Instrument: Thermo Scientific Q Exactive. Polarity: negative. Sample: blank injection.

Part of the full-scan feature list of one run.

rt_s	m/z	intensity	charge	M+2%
148	314.078	1.9e6	-	-
149	383.317	1.5e6	-	-
149	271.228	6.2e6	-	-
149	445.353	6.2e6	1	-
149	209.155	2.5e6	-	-
149	455.338	1.6e6	1	-
149	441.286	1.5e6	-	-
149	399.275	1.5e6	-	-
149	157.123	1.0e7	1	-
149	259.119	8.4e6	1	-
149	369.301	3.3e6	1	-
149	417.056	3.3e6	1	-
149	413.291	3.0e6	1	-
149	325.202	2.9e6	1	-
149	385.260	1.6e6	-	-
149	225.150	1.3e6	-	-
150	211.134	4.1e6	1	-
150	389.052	2.3e6	-	-
150	417.593	4.9e6	1	-
150	215.056	2.2e6	-	-
150	159.103	1.3e6	-	-
150	240.059	1.5e6	-	-
151	417.647	1.6e6	-	-
151	437.227	8.2e6	1	85
151	389.533	6.2e6	1	-
151	371.244	4.2e6	1	-
151	257.212	2.5e6	-	-
151	427.271	1.7e6	-	-
151	441.249	1.5e6	-	-
151	413.255	1.4e6	-	-
151	227.165	1.2e7	1	-
151	110.976	1.8e6	-	-
151	283.082	1.7e6	-	-
151	397.260	1.3e6	-	-
152	417.322	7.0e8	1	4
152	393.278	2.2e7	1	32
152	80.917	2.0e7	-	-
152	78.919	1.7e7	-	-
152	420.297	1.3e7	1	-
152	434.266	1.1e7	-	-
152	374.245	6.9e6	1	-
152	417.053	5.7e6	-	-
152	299.077	2.0e6	-	-
152	341.125	1.9e6	-	-
152	383.208	1.7e6	-	-
152	418.050	1.4e6	-	-
152	239.060	1.1e7	-	-
152	389.049	1.0e7	-	-
152	269.176	3.7e6	1	-
152	223.028	3.0e6	-	-
152	389.579	2.8e6	-	-
152	383.244	1.7e6	-	-
152	313.202	3.4e6	-	-
152	357.228	2.4e6	-	-
152	405.178	1.7e6	-	-
152	416.997	1.6e6	1	-
152	327.109	1.4e6	-	-
152	401.292	1.3e6	-	-
152	299.114	5.6e6	-	-
152	435.269	2.7e6	-	-
152	389.591	2.6e6	1	-
152	357.302	2.3e6	-	-
152	271.083	1.9e6	-	-
152	695.565	1.7e6	-	-
152	301.093	1.4e6	-	-
152	437.240	1.2e6	-	-
153	390.294	3.3e8	-	-
153	283.264	3.9e7	1	2
153	403.306	7.8e6	1	-
153	297.098	3.2e6	-	-
153	285.098	2.5e6	-	-
153	388.992	2.3e6	-	-
153	343.213	2.2e6	-	-
153	399.239	2.2e6	-	-
153	385.223	2.0e6	-	-
153	339.145	1.9e6	-	-
153	440.227	1.9e6	-	-
153	353.161	1.6e6	-	-
153	289.093	1.5e6	-	-
153	411.193	4.1e6	-	-
153	667.533	1.8e6	-	-
153	369.228	1.4e6	-	-
153	367.177	1.2e6	-	-
153	299.187	1.1e7	1	-
153	388.998	3.7e6	1	-
153	123.045	2.4e6	-	-
153	341.197	2.3e6	1	-
153	329.270	2.2e6	-	-
153	311.114	1.7e6	-	-
153	373.259	1.6e6	-	-
153	571.458	1.6e6	-	-
153	397.222	1.6e6	-	-
153	313.093	1.5e6	-	-
154	389.291	1.4e9	-	-
154	391.297	4.9e7	1	-
154	255.233	4.3e7	1	-
154	365.247	2.1e7	1	26
154	173.045	1.9e7	1	-
154	375.276	8.2e6	1	-
154	229.108	8.0e6	1	-
154	392.266	7.3e6	-	-
154	283.119	7.2e6	1	-
154	167.035	3.3e6	-	-
154	116.929	2.3e6	-	-
154	229.072	2.3e6	-	-
154	459.224	2.3e6	-	-
154	243.197	2.0e6	-	-
154	355.213	1.9e6	-	-
154	325.129	1.8e6	-	-
154	339.181	1.7e6	-	-
154	396.277	1.7e6	-	-
154	443.265	1.6e6	-	-
154	215.129	1.6e6	-	-
154	371.281	1.5e6	-	-
154	191.108	1.3e6	-	-
154	427.306	1.3e6	-	-
154	544.430	1.3e6	-	-
154	311.186	1.2e6	-	-
154	485.239	1.2e6	-	-
154	473.384	1.2e6	-	-
154	143.108	5.1e6	-	-
154	409.196	3.6e6	1	-
154	357.265	2.6e6	1	-
154	401.182	2.6e6	-	-
154	457.282	1.7e6	-	-
154	397.186	1.5e6	-	-
154	429.286	1.4e6	-	-
154	515.287	1.3e6	-	-
154	517.266	1.3e6	-	-
154	369.193	2.2e6	-	-
154	297.171	2.2e6	-	-
154	445.209	1.5e6	-	-
154	455.230	1.2e6	-	-
155	375.167	8.2e6	-	-
155	329.197	4.6e6	-	-
155	399.203	2.8e6	-	-
155	369.155	2.0e6	-	-
155	471.223	1.5e6	-	-
155	415.270	1.2e6	-	-
155	213.150	4.3e7	1	-
155	361.260	3.9e7	1	3
155	431.301	6.0e6	1	-
155	543.427	3.5e6	-	-
155	403.198	3.1e6	-	-
155	355.177	2.7e6	-	-
155	389.004	2.6e6	-	-
155	287.187	2.4e6	-	-
155	429.249	1.8e6	-	-
155	471.260	1.7e6	-	-
155	489.235	1.4e6	-	-
155	441.212	1.3e6	-	-
155	315.254	1.3e6	-	-
155	473.218	1.4e7	1	11
155	166.051	5.9e6	-	-
155	415.198	4.8e6	-	-
155	343.249	2.5e6	-	-
155	153.056	1.5e6	-	-
155	501.270	1.3e6	-	-
156	359.172	1.0e7	-	-
156	389.535	1.0e7	-	-
156	343.177	4.2e6	-	-
156	239.129	2.9e6	-	-
156	341.161	2.9e6	-	-
156	371.208	2.2e6	-	-
156	427.197	2.1e6	-	-
156	376.170	1.8e6	-	-
156	281.140	1.6e6	-	-
156	241.145	8.6e6	1	-
156	357.192	5.4e6	-	-
156	279.124	1.3e6	-	-
156	416.201	1.2e6	-	-
156	461.240	1.8e6	-	-
157	303.109	2.8e6	-	-
157	341.270	2.6e6	-	-
157	457.245	2.2e6	-	-
157	229.181	2.2e6	-	-
157	360.175	2.1e6	-	-
157	311.150	1.9e6	-	-
157	327.182	1.6e6	-	-
157	345.228	1.5e6	-	-
157	371.135	1.5e6	-	-
157	323.151	1.2e6	-	-
157	389.043	6.0e6	1	-
157	299.150	5.0e6	1	-
157	345.156	4.3e6	1	-
157	283.155	3.8e6	-	-
157	433.317	3.5e6	1	-
157	269.103	3.3e6	-	-
157	401.218	3.2e6	-	-
157	331.177	3.1e6	-	-
157	413.182	2.3e6	-	-
157	413.219	2.2e6	-	-
157	403.234	2.2e6	-	-
157	359.136	2.1e6	-	-
157	387.239	2.0e6	-	-
157	445.245	2.0e6	-	-
157	443.229	1.8e6	-	-
157	459.260	1.8e6	-	-
157	417.177	1.8e6	-	-
157	385.151	1.8e6	-	-
